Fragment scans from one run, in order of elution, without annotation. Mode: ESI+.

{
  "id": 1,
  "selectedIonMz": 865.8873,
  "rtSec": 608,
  "ions": [[117.0922,87],[157.1248,30],[175.1335,94],[186.1262,42],[233.1760,100],[291.2149,53],[389.2524,35],[409.2688,32],[438.2916,32],[447.2952,50],[454.9635,35],[473.9877,25],[487.3250,36],[493.3253,35],[496.3318,44],[505.3392,41],[512.6843,27],[525.3534,61],[532.0233,26],[554.3810,37],[554.8882,24],[563.3817,49],[583.3899,32],[621.4230,59],[641.4295,27],[641.9388,26],[679.4621,34],[699.4878,27],[728.5041,25],[737.5065,48],[757.5152,32],[786.5383,37],[787.0404,30],[795.5382,29],[815.5562,32],[853.5883,55]]
}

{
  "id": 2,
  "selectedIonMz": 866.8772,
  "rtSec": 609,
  "ions": [[115.0762,25],[117.0909,74],[175.1334,100],[215.1442,29],[233.1745,68],[291.2151,45],[371.2408,46],[389.2506,26],[409.2663,25],[447.2922,53],[467.3136,27],[474.3151,31],[493.3289,31],[496.3290,39],[505.3340,40],[512.6735,33],[513.0099,28],[525.3542,29],[525.8509,34],[554.3732,30],[563.3745,43],[564.3792,27],[583.3940,44],[612.4108,40],[612.9139,31],[621.4187,47],[641.4343,32],[670.4538,58],[679.4661,35],[699.4792,35],[699.9819,40],[737.5001,33],[795.5417,60],[796.5504,25],[815.5657,25],[853.5894,47]]
}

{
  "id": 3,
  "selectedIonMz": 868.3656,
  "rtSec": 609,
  "ions": [[115.0771,28],[117.0919,100],[175.1349,63],[186.1271,27],[233.1748,91],[291.2155,30],[389.2578,29],[438.2919,28],[438.7863,27],[447.2912,53],[474.3266,28],[487.3201,28],[493.3331,34],[496.3239,29],[505.3350,43],[513.0112,28],[532.3640,26],[554.3712,57],[563.3818,40],[612.4180,31],[612.9166,39],[621.4232,36],[641.4360,46],[670.4626,31],[679.4594,45],[699.4841,36],[699.9742,38],[728.4965,34],[728.9957,29],[737.5017,33],[757.5382,28],[786.5357,29],[795.5493,47],[796.5471,29],[853.5877,39],[854.5939,40]]
}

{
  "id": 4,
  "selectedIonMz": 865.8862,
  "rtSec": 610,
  "ions": [[99.0808,23],[117.0931,52],[175.1329,100],[186.1221,46],[233.1745,77],[273.1878,27],[291.2182,33],[389.2529,30],[447.2932,31],[448.3019,25],[474.3111,26],[493.3327,25],[493.6644,27],[496.3326,38],[505.3350,64],[525.3442,26],[525.8481,28],[554.3730,45],[554.8714,25],[563.3733,55],[583.3933,35],[583.8997,26],[612.4147,53],[621.4208,39],[641.4345,43],[641.9354,33],[670.4568,26],[679.4642,45],[699.4750,31],[699.9803,34],[728.4995,27],[737.5010,58],[795.5443,32],[815.5545,29],[853.5724,29],[853.6306,23]]
}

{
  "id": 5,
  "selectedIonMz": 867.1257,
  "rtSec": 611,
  "ions": [[117.0930,56],[175.1339,62],[186.1246,44],[233.1741,100],[291.2179,31],[313.1957,31],[409.2642,37],[415.9350,26],[435.2888,26],[438.2922,29],[447.3035,39],[467.3073,28],[473.9847,31],[496.3314,28],[505.3383,34],[512.6706,47],[525.3566,29],[554.3746,59],[554.8759,28],[563.3789,48],[583.3938,39],[583.8994,33],[621.4229,39],[641.4357,32],[641.9362,30],[670.4547,39],[670.9534,26],[679.4590,48],[699.4721,46],[728.4997,34],[737.4993,51],[757.5222,35],[758.0271,26],[795.5576,35],[796.5488,26],[853.5863,55]]
}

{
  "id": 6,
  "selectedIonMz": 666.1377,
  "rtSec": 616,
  "ions": [[99.0831,38],[116.0773,26],[117.0895,49],[136.0623,69],[157.1301,25],[175.1298,40],[233.1709,38],[248.1120,29],[285.1360,27],[291.2177,25],[331.2112,96],[351.2260,41],[380.2441,32],[389.2512,61],[390.2488,33],[390.2738,34],[409.2737,44],[409.7770,31],[410.2816,41],[429.2780,51],[438.2801,46],[447.2921,100],[448.2983,32],[467.3058,32],[467.8121,26],[496.8387,30],[503.3209,50],[504.3287,30],[505.3385,44],[554.3961,48],[563.3782,67],[564.3845,46],[612.4088,35],[621.4254,59],[622.4239,71],[663.4360,32]]
}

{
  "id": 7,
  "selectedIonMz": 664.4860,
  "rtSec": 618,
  "ions": [[87.0454,28],[99.0830,18],[136.0668,58],[157.1208,22],[161.0888,18],[162.9989,19],[175.1328,41],[184.8941,21],[331.2121,46],[371.2350,39],[380.2498,26],[389.2557,98],[390.2566,54],[409.2723,67],[438.2898,64],[439.2862,29],[447.2955,73],[448.2932,31],[467.3110,67],[496.3310,24],[496.8337,32],[504.3274,21],[505.3352,100],[506.3455,19],[526.3554,18],[527.3521,21],[545.3542,22],[563.3790,96],[564.3775,20],[565.3813,25],[593.5226,25],[621.4171,82],[622.0466,29],[622.4366,21]]
}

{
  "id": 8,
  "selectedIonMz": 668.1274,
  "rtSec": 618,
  "ions": [[115.0777,6],[117.0931,9],[157.1229,8],[175.1355,6],[176.0644,8],[284.8145,20],[285.8127,5],[291.2097,7],[313.1982,6],[351.2299,5],[371.2443,19],[380.2457,6],[380.7500,7],[389.2503,19],[390.2579,9],[409.2654,10],[438.2859,25],[438.7960,14],[447.2962,17],[448.2985,13],[466.3029,5],[467.8079,8],[496.3181,7],[496.8303,12],[497.3444,5],[505.3313,24],[506.3387,6],[507.3402,5],[525.3489,5],[526.3560,7],[563.3736,15],[564.3823,8],[621.4224,22],[622.0294,9],[622.4188,13],[668.1217,100]]
}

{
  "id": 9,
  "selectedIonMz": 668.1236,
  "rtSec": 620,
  "ions": [[175.1338,8],[248.9684,7],[286.9929,7],[294.9426,7],[302.8945,7],[307.2212,8],[313.1964,16],[333.1596,7],[351.2283,9],[380.2447,17],[389.2145,8],[389.2588,31],[409.2738,20],[435.2881,8],[438.2850,14],[438.7858,11],[447.3000,29],[448.2782,7],[467.3087,19],[468.3207,8],[488.3248,8],[503.3147,9],[505.3304,14],[525.3432,11],[563.3813,17],[583.3870,8],[612.4224,13],[621.4227,33],[622.0332,13],[622.4281,13],[623.0625,7],[640.4240,8],[662.4511,7],[662.5208,9],[665.5411,9],[668.1244,100]]
}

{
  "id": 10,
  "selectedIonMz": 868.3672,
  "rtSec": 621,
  "ions": [[117.0922,95],[157.1199,34],[175.1337,100],[233.1761,99],[244.1646,46],[313.1966,50],[389.2516,61],[409.2683,53],[429.2837,35],[438.2888,45],[447.2970,67],[467.3070,41],[473.9816,46],[487.3270,49],[493.6610,37],[496.3306,42],[505.3354,66],[513.0060,37],[525.3561,49],[532.0284,34],[554.3729,46],[563.3792,51],[612.4181,65],[621.4263,51],[641.9380,45],[670.4572,38],[670.9523,39],[679.4622,52],[699.4729,49],[699.9793,43],[728.5015,41],[737.5027,67],[787.0494,45],[795.5421,43],[853.5887,43],[854.5836,40]]
}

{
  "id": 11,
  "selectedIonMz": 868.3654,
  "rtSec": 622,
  "ions": [[115.0757,34],[117.0930,100],[157.1219,55],[175.1341,69],[186.1233,74],[215.1464,44],[233.1726,81],[291.2163,37],[313.1997,40],[380.2471,41],[389.2510,44],[409.2705,48],[447.2943,47],[467.3044,38],[493.3279,42],[496.3322,59],[505.3370,55],[525.3539,60],[525.8536,35],[554.3710,48],[563.3792,59],[583.3956,54],[583.8939,42],[612.4174,37],[621.4199,34],[641.4297,37],[670.9614,40],[679.4632,55],[699.4776,43],[699.9847,40],[728.5020,55],[737.5041,66],[758.0268,36],[795.5488,64],[816.0668,34],[853.5882,52]]
}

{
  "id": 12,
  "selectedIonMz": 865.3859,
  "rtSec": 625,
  "ions": [[115.0778,21],[117.0916,62],[157.1218,40],[175.1333,100],[186.1226,32],[215.1467,33],[233.1750,73],[291.2166,52],[389.2514,22],[409.2648,20],[429.2823,25],[438.2861,33],[447.2948,58],[467.3074,21],[496.3287,36],[505.3350,34],[525.3519,43],[554.3762,28],[563.3787,41],[564.3798,27],[612.4129,23],[612.9145,19],[621.4282,23],[641.4321,38],[641.9394,20],[679.4592,39],[699.4811,24],[728.4978,20],[737.5031,45],[757.5189,31],[758.0187,23],[786.5355,37],[795.5437,33],[796.5514,23],[815.5662,29],[853.5828,35]]
}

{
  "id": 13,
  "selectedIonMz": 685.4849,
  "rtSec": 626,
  "ions": [[117.0897,55],[157.1337,24],[175.0323,26],[175.1285,34],[190.9017,22],[197.1191,35],[233.1779,40],[380.2406,20],[387.2385,27],[389.2325,26],[389.2570,40],[390.2519,34],[400.7628,18],[409.2597,42],[437.7901,21],[438.2912,27],[445.2885,21],[447.2948,81],[461.0329,18],[467.3117,38],[468.9825,17],[469.3134,19],[505.3326,100],[506.3410,41],[526.8555,18],[556.3761,20],[563.3741,76],[564.3819,40],[583.3892,17],[612.9081,20],[621.4205,86],[670.4620,21],[679.4541,45]]
}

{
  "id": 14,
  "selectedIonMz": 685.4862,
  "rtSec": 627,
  "ions": [[115.0735,18],[117.0907,74],[175.1339,46],[176.0623,24],[190.9022,20],[233.1731,20],[291.2164,36],[313.1937,21],[331.2107,34],[351.2222,31],[371.2397,43],[380.2375,22],[389.2510,94],[400.2684,20],[409.2712,55],[438.2864,51],[438.7955,25],[447.2994,87],[448.2886,24],[448.3312,20],[467.3083,48],[467.8175,18],[505.3345,47],[506.3605,17],[525.8451,20],[554.3690,23],[555.3740,19],[560.4954,44],[563.3817,41],[564.3762,18],[612.4127,22],[612.9155,28],[621.4168,56],[623.4347,18],[679.4698,100],[680.4604,36]]
}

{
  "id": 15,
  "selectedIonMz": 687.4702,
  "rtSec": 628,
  "ions": [[117.0908,17],[190.9031,13],[206.1367,8],[233.1765,10],[313.1967,17],[351.2299,21],[351.7297,12],[371.2459,8],[380.2458,13],[387.2576,9],[388.2496,10],[389.2499,18],[409.2734,26],[429.2911,8],[438.7946,10],[446.2719,12],[447.2943,33],[467.3093,11],[467.8107,15],[496.3242,14],[505.3376,22],[506.3465,11],[525.3553,10],[525.8564,13],[560.4987,21],[561.5111,8],[563.3726,13],[564.3896,8],[583.8983,12],[612.9156,16],[621.4237,22],[679.4588,29],[680.4670,13],[681.4698,10],[685.4470,8],[687.4703,100]]
}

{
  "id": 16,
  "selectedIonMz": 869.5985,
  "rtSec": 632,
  "ions": [[117.0940,33],[175.1320,36],[186.1225,24],[215.1467,23],[233.1756,35],[313.1985,20],[389.2511,23],[409.2638,23],[447.2933,27],[473.9794,25],[493.3291,22],[496.3334,26],[505.3332,42],[506.3396,21],[512.6733,19],[513.0105,22],[525.3519,35],[525.8574,27],[554.3695,23],[563.3843,28],[570.7152,20],[583.3992,19],[612.4149,25],[612.9166,29],[621.4174,30],[641.4328,42],[641.9397,24],[670.4492,36],[728.4948,22],[729.0074,26],[737.5084,31],[787.0411,23],[795.5433,36],[815.5695,21],[853.5972,25],[869.5992,100]]
}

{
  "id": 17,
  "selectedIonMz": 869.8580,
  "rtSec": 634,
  "ions": [[115.0768,42],[117.0930,49],[175.1323,42],[233.1755,86],[291.2154,42],[313.2037,41],[389.2476,60],[409.2704,48],[438.2872,44],[447.2965,64],[467.3075,60],[467.8126,42],[496.3307,62],[496.8338,41],[505.3353,61],[512.6765,38],[525.3495,72],[525.8549,43],[532.3599,44],[554.3738,58],[563.3802,75],[570.7244,43],[583.3967,46],[590.4006,39],[612.4117,53],[612.9163,40],[621.4156,40],[641.4352,81],[670.4617,43],[699.4751,65],[728.9982,45],[737.4998,43],[795.5389,38],[816.0720,38],[853.5883,62],[869.8558,100]]
}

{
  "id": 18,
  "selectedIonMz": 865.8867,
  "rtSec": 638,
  "ions": [[115.0766,28],[117.0923,84],[157.1238,26],[175.1332,100],[186.1233,31],[233.1748,82],[291.2180,34],[371.2401,22],[389.2531,23],[409.2732,21],[438.2927,20],[447.2935,58],[467.3074,22],[496.3318,41],[496.8340,23],[505.3358,53],[525.3536,38],[554.3748,28],[554.8685,29],[563.3777,47],[583.3949,38],[583.8904,22],[612.4164,30],[612.9156,34],[621.4182,33],[622.4224,22],[641.4359,30],[670.4621,19],[670.9581,28],[679.4633,33],[699.4825,27],[728.5010,28],[737.4993,26],[757.5206,22],[795.5443,40],[853.5830,33]]
}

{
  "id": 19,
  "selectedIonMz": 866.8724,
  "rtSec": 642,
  "ions": [[99.0824,32],[117.0922,79],[175.1334,82],[186.1239,78],[215.1436,45],[233.1765,100],[291.2171,55],[389.2518,33],[409.2687,68],[438.2922,35],[438.7900,43],[447.2957,85],[467.3088,58],[474.3154,31],[496.3262,58],[505.3353,54],[525.3556,55],[525.8551,37],[554.3792,67],[563.3785,79],[583.3909,31],[583.8958,41],[612.4221,60],[621.4249,85],[641.4370,43],[670.4571,35],[670.9537,42],[679.4613,62],[699.4769,41],[699.9821,31],[737.5051,68],[738.5104,36],[757.5179,41],[786.5407,51],[795.5474,57],[853.5894,72]]
}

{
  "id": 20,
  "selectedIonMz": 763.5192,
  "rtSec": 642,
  "ions": [[101.0724,100],[102.0715,6],[104.1067,7],[117.0938,16],[157.1221,6],[218.0522,7],[218.9207,7],[231.1591,6],[233.1726,13],[272.1783,6],[291.2177,9],[349.2359,7],[353.2396,7],[366.7289,6],[376.9242,7],[389.2628,8],[398.4812,7],[469.9861,7],[473.5684,7],[474.3234,7],[494.3227,6],[499.0074,7],[525.3732,5],[577.8875,6],[585.7136,6],[590.4272,7],[601.4167,7],[609.3888,9],[632.6835,6],[679.4739,5],[706.1562,6],[706.8172,11],[741.4324,5],[747.4047,5],[751.5133,6],[757.5031,5]]
}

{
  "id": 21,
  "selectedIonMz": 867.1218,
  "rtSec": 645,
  "ions": [[115.0771,27],[117.0921,92],[157.1240,37],[175.1341,79],[186.1256,50],[215.1461,22],[233.1743,100],[291.2168,51],[313.2000,35],[389.2534,50],[409.2688,26],[429.2842,26],[438.2878,40],[447.2952,38],[467.3085,34],[474.3218,27],[493.3297,22],[505.3343,47],[506.3414,21],[525.3547,32],[545.3614,22],[554.3795,35],[563.3790,53],[583.3959,33],[612.4126,23],[621.4205,57],[641.4327,24],[670.4600,32],[670.9600,26],[679.4580,51],[680.4629,23],[737.5045,63],[757.5094,30],[795.5397,36],[796.5500,26],[853.5899,35]]
}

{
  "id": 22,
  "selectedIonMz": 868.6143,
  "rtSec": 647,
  "ions": [[99.0807,30],[115.0780,27],[117.0913,59],[175.1347,79],[186.1239,27],[215.1458,29],[233.1754,100],[291.2188,51],[389.2529,30],[438.2873,39],[447.2956,40],[454.9667,34],[467.3112,39],[474.3203,31],[496.3264,41],[505.3327,48],[525.3500,35],[554.3779,37],[563.3790,69],[583.3882,61],[612.4135,68],[621.4226,63],[641.4435,37],[670.4554,46],[670.9551,32],[679.4614,53],[699.4827,28],[728.4973,33],[737.5052,57],[738.4990,29],[757.5162,34],[758.0225,42],[786.5444,45],[795.5643,36],[853.5878,57],[854.5944,30]]
}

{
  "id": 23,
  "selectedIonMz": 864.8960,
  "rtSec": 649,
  "ions": [[115.0753,14],[117.0933,42],[175.1340,100],[186.1249,22],[215.1501,21],[233.1746,68],[244.1622,12],[291.2183,18],[371.2462,17],[389.2497,12],[438.2892,15],[438.7951,16],[447.2997,43],[493.3290,18],[496.3296,20],[505.3350,35],[506.3386,16],[525.3522,34],[554.3702,14],[563.3741,36],[583.3892,16],[612.4132,25],[612.9189,20],[621.4135,25],[641.4341,24],[641.9410,13],[670.4615,17],[679.4692,32],[699.4851,15],[728.4980,14],[737.5024,35],[738.5076,14],[757.5167,14],[795.5405,18],[853.5812,24],[854.5954,15]]
}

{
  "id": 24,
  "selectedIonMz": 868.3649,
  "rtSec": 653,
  "ions": [[99.0816,38],[115.0757,34],[117.0914,100],[157.1240,62],[175.1338,93],[186.1240,72],[215.1428,46],[233.1750,83],[291.2161,56],[313.2008,41],[389.2510,54],[438.2872,46],[447.2913,68],[467.3083,44],[493.3344,32],[496.3285,34],[505.3381,71],[506.3379,33],[525.3536,55],[532.0332,36],[554.3728,40],[563.3748,60],[583.3934,74],[583.9017,46],[612.4185,52],[612.9100,48],[621.4211,60],[641.4342,48],[641.9418,35],[670.4566,58],[679.4600,47],[728.4995,52],[737.5057,72],[757.5130,44],[795.5479,71],[853.5887,57]]
}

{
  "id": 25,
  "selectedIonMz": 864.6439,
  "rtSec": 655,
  "ions": [[117.0918,78],[157.1234,34],[175.1344,100],[186.1254,36],[215.1454,22],[233.1764,82],[255.1594,19],[291.2164,29],[389.2545,36],[409.2746,22],[438.2972,19],[447.2943,32],[467.3063,23],[496.3344,26],[505.3373,41],[525.3566,37],[554.3759,38],[563.3806,43],[583.3978,22],[583.9020,23],[612.4100,40],[621.4222,35],[641.4382,35],[661.7879,18],[670.9549,21],[679.4589,38],[699.9824,28],[728.5027,24],[737.5043,48],[758.0186,18],[786.5345,23],[795.5541,40],[796.5526,20],[844.5833,20],[853.5901,43],[854.5889,19]]
}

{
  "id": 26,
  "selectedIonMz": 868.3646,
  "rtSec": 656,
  "ions": [[115.0762,47],[117.0918,78],[175.1343,100],[186.1259,52],[215.1472,35],[233.1756,76],[291.2196,62],[313.1977,35],[389.2494,45],[409.2688,33],[438.2890,47],[447.2961,54],[454.9695,34],[467.3080,51],[494.0012,31],[496.3282,34],[505.3363,69],[525.3555,47],[525.8510,31],[554.3792,39],[563.3761,75],[564.3839,32],[583.3942,51],[583.8953,33],[612.4131,40],[612.9155,36],[621.4189,55],[641.4332,33],[670.9600,37],[679.4650,56],[699.4781,42],[728.4973,75],[737.5080,47],[795.5457,57],[853.5916,60],[854.5986,35]]
}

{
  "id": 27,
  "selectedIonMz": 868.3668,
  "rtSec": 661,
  "ions": [[115.0760,54],[117.0914,56],[175.1339,100],[186.1245,63],[215.1458,34],[233.1759,91],[291.2152,44],[313.1990,36],[389.2528,61],[409.2693,31],[409.7693,37],[429.2854,38],[438.2906,43],[447.2959,60],[467.3100,56],[496.3288,36],[505.3374,59],[525.3549,33],[554.3745,40],[563.3784,55],[583.3950,33],[583.8993,46],[612.4132,33],[612.9196,35],[621.4210,52],[670.4561,48],[679.4661,53],[699.4738,41],[728.4973,55],[728.9977,32],[737.5110,69],[757.5236,34],[786.5403,41],[795.5588,36],[816.0649,33],[853.5884,68]]
}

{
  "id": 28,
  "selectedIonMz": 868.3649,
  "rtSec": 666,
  "ions": [[115.0773,30],[117.0915,86],[157.1254,33],[175.1339,97],[215.1457,31],[233.1763,100],[291.2159,41],[331.2123,35],[389.2533,44],[438.2885,30],[447.2929,67],[454.9725,29],[467.3082,38],[487.3259,33],[493.3251,30],[496.3342,34],[505.3394,59],[525.3519,54],[525.8585,32],[554.3702,30],[554.8712,30],[563.3796,58],[583.3940,64],[612.4133,53],[612.9238,38],[621.4239,85],[641.4395,32],[670.4598,50],[679.4631,49],[699.4766,41],[728.4923,35],[728.9984,34],[737.5071,56],[786.5386,37],[795.5394,53],[853.5867,75]]
}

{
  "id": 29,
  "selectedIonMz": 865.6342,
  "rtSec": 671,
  "ions": [[117.0922,93],[137.1085,21],[157.1218,28],[175.1348,74],[186.1243,39],[233.1747,100],[244.1647,21],[291.2176,52],[380.2469,25],[389.2523,26],[429.2845,29],[438.2858,23],[447.2954,44],[487.3331,26],[493.6623,21],[496.3340,31],[505.3361,47],[525.3552,33],[554.3708,39],[563.3768,47],[583.3947,31],[612.4139,32],[621.4247,34],[622.4220,20],[670.4611,31],[679.4617,42],[699.4811,34],[699.9840,29],[728.4918,31],[729.0017,20],[737.5093,34],[786.5330,20],[795.5371,47],[796.5515,24],[853.5895,45],[854.5970,44]]
}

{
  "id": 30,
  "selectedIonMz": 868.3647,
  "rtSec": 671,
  "ions": [[115.0761,65],[117.0919,75],[175.1343,100],[186.1229,37],[215.1459,52],[233.1740,92],[255.1558,34],[291.2165,62],[389.2509,66],[409.2699,51],[429.2810,40],[435.2838,40],[438.2908,44],[447.2960,66],[467.3077,83],[473.9841,43],[496.3293,34],[505.3396,65],[525.3534,60],[554.3680,50],[563.3788,72],[583.3875,66],[612.4166,46],[621.4217,53],[641.4426,52],[641.9365,44],[670.4572,44],[679.4595,57],[699.4778,48],[729.0040,48],[737.5056,67],[738.4976,36],[757.5214,35],[795.5440,70],[853.5914,56],[854.5871,35]]
}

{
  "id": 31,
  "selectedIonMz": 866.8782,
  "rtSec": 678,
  "ions": [[115.0771,30],[117.0925,69],[157.1233,41],[175.1329,99],[176.1354,25],[186.1255,58],[233.1756,100],[291.2172,39],[313.2001,24],[371.2379,32],[380.2502,25],[389.2502,36],[447.2961,69],[467.3092,30],[496.3270,49],[505.3355,64],[506.3351,26],[525.3533,37],[545.3689,25],[554.3753,39],[554.8744,24],[563.3768,66],[583.3948,30],[612.4172,33],[612.9095,33],[621.4230,57],[641.4363,43],[641.9432,30],[679.4624,35],[699.9758,42],[728.4990,29],[737.5015,53],[738.5063,27],[795.5450,55],[815.5621,28],[853.5870,48]]
}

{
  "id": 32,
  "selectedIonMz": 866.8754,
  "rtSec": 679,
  "ions": [[115.0780,50],[117.0922,100],[157.1212,29],[175.1341,91],[186.1237,56],[215.1491,32],[233.1761,100],[291.2163,27],[389.2560,33],[409.2667,24],[438.2902,37],[447.2934,42],[467.3109,38],[496.3282,24],[505.3347,54],[525.3578,35],[525.8555,25],[554.3724,39],[554.8805,30],[563.3784,31],[583.3919,38],[583.8953,23],[612.4177,24],[621.4185,43],[670.4542,43],[679.4624,60],[699.4775,27],[728.4997,26],[729.0057,23],[737.4977,39],[757.5187,22],[758.0256,27],[786.5400,23],[795.5426,53],[796.5498,24],[853.5896,54]]
}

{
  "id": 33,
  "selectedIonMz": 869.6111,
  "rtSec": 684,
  "ions": [[115.0773,46],[117.0916,42],[175.1315,89],[233.1749,79],[291.2154,40],[380.2480,38],[409.2706,31],[438.2884,37],[447.2974,56],[467.3084,40],[467.8105,35],[493.6650,32],[496.3260,32],[505.3396,65],[506.3380,41],[525.3527,38],[525.8487,41],[532.0203,33],[554.3707,66],[563.3781,38],[583.3979,46],[612.4177,37],[621.4127,52],[622.4266,35],[641.9385,34],[670.4542,45],[670.9532,48],[699.9774,36],[728.4934,40],[737.4963,40],[758.0185,37],[786.5387,32],[795.5463,62],[816.0585,32],[853.5906,57],[869.6039,100]]
}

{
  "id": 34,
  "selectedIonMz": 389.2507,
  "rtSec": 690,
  "ions": [[96.9253,8],[98.9831,6],[121.0912,10],[123.9522,6],[134.0150,11],[173.0581,7],[175.0299,7],[176.0667,11],[215.1165,6],[221.0798,6],[273.1033,5],[288.1540,6],[331.1159,7],[387.2404,13],[389.2500,100]]
}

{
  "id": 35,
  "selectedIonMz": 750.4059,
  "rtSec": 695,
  "ions": [[115.0713,3],[146.9108,3],[155.0741,3],[158.9677,3],[176.0349,3],[194.0110,2],[233.1798,3],[240.9353,3],[249.9709,3],[285.1375,3],[297.1823,3],[325.2470,3],[365.0926,3],[377.7440,3],[385.9754,3],[409.2723,3],[409.8305,3],[441.3098,3],[448.2853,3],[481.8615,3],[528.3693,3],[561.3618,3],[580.9828,3],[619.3257,3],[708.1315,3],[709.3809,100],[709.4760,3],[710.3848,54],[711.3819,43],[712.0040,3],[712.3787,14],[713.3699,3],[744.0071,3],[746.7523,4],[747.4782,3],[747.9330,3]]
}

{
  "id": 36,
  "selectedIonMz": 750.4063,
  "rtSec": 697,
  "ions": [[157.1261,5],[175.0469,7],[184.8864,6],[216.9214,7],[247.9738,5],[435.2861,6],[441.5425,8],[445.9574,7],[460.0468,9],[461.2999,6],[491.8206,7],[496.3405,5],[506.3569,5],[545.3642,6],[549.6012,5],[554.8782,13],[583.9138,5],[591.7173,7],[620.4084,6],[693.4293,6],[709.3841,100],[710.2906,6],[710.3782,56],[711.3811,31],[712.3749,26],[744.0239,5],[747.1145,5],[747.4791,5]]
}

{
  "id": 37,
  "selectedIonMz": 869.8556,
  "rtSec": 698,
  "ions": [[117.0912,63],[175.1348,57],[186.1244,36],[233.1749,100],[389.2505,62],[409.2694,49],[447.2904,67],[467.3059,61],[493.6725,37],[496.3319,37],[496.8312,36],[505.3384,48],[525.3529,57],[532.3570,37],[554.3705,38],[554.8689,48],[563.3771,59],[583.3948,56],[590.4015,40],[612.4080,56],[612.9138,62],[621.4217,51],[641.4288,40],[641.9403,38],[670.4609,37],[670.9562,44],[671.4570,41],[679.4576,59],[699.4832,54],[728.4984,41],[737.5039,57],[757.5221,38],[795.5442,50],[816.0601,55],[853.5911,54],[869.8560,79]]
}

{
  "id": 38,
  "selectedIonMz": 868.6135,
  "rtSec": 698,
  "ions": [[99.0802,24],[115.0784,42],[117.0916,93],[175.1335,72],[186.1244,46],[233.1752,100],[244.1627,26],[389.2501,48],[409.2695,29],[438.2890,29],[447.2925,38],[467.3077,34],[493.3297,30],[496.3304,36],[505.3414,62],[525.3539,36],[554.8750,36],[563.3771,40],[583.3878,46],[583.8984,26],[612.4162,37],[612.9174,31],[621.4261,53],[622.4229,24],[641.4354,37],[641.9384,29],[670.4530,32],[670.9560,27],[679.4632,42],[699.4719,36],[728.4963,38],[728.9998,44],[737.5027,60],[787.0426,35],[795.5421,45],[853.5813,45]]
}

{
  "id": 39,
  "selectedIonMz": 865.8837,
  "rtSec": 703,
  "ions": [[99.0792,19],[115.0747,36],[117.0902,87],[157.1229,37],[175.1326,94],[186.1234,41],[215.1453,21],[233.1743,100],[244.1669,23],[255.1554,21],[291.2146,35],[389.2509,30],[409.2654,23],[438.2877,19],[447.2900,33],[467.3036,21],[496.3322,34],[496.8270,19],[505.3363,52],[525.3535,30],[554.3702,27],[554.8717,23],[563.3773,39],[583.3883,30],[583.8948,24],[612.4118,21],[621.4202,28],[641.4388,24],[679.4562,36],[680.4671,21],[699.4757,33],[737.5038,41],[738.5046,20],[786.5419,20],[795.5419,55],[853.5831,43]]
}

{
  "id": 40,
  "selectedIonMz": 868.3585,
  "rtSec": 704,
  "ions": [[108.0883,28],[117.0907,80],[157.1228,39],[175.1330,83],[186.1242,33],[215.1458,33],[233.1755,100],[291.2154,56],[313.1999,27],[389.2500,42],[409.2674,36],[435.2847,33],[438.2902,27],[447.2925,53],[474.3110,28],[496.3294,36],[496.8301,28],[505.3315,58],[513.0085,28],[554.3729,34],[563.3740,60],[564.3830,34],[583.3920,38],[583.8909,44],[612.4113,47],[612.9238,27],[621.4201,58],[641.4315,62],[679.4604,52],[699.4795,39],[699.9769,26],[728.5022,29],[737.5025,79],[795.5457,51],[853.5850,46],[854.5894,29]]
}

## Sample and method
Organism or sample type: Mus musculus
MS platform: impact
Study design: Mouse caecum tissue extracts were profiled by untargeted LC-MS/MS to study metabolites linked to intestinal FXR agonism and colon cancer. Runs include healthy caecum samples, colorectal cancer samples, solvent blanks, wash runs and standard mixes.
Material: caecum tissue
Health: healthy
Method: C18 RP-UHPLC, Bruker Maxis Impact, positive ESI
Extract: methanol-water (1:1)
Project: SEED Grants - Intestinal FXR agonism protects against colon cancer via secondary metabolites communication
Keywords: SEED Grants, Mouse, GNPS, Metabolomics
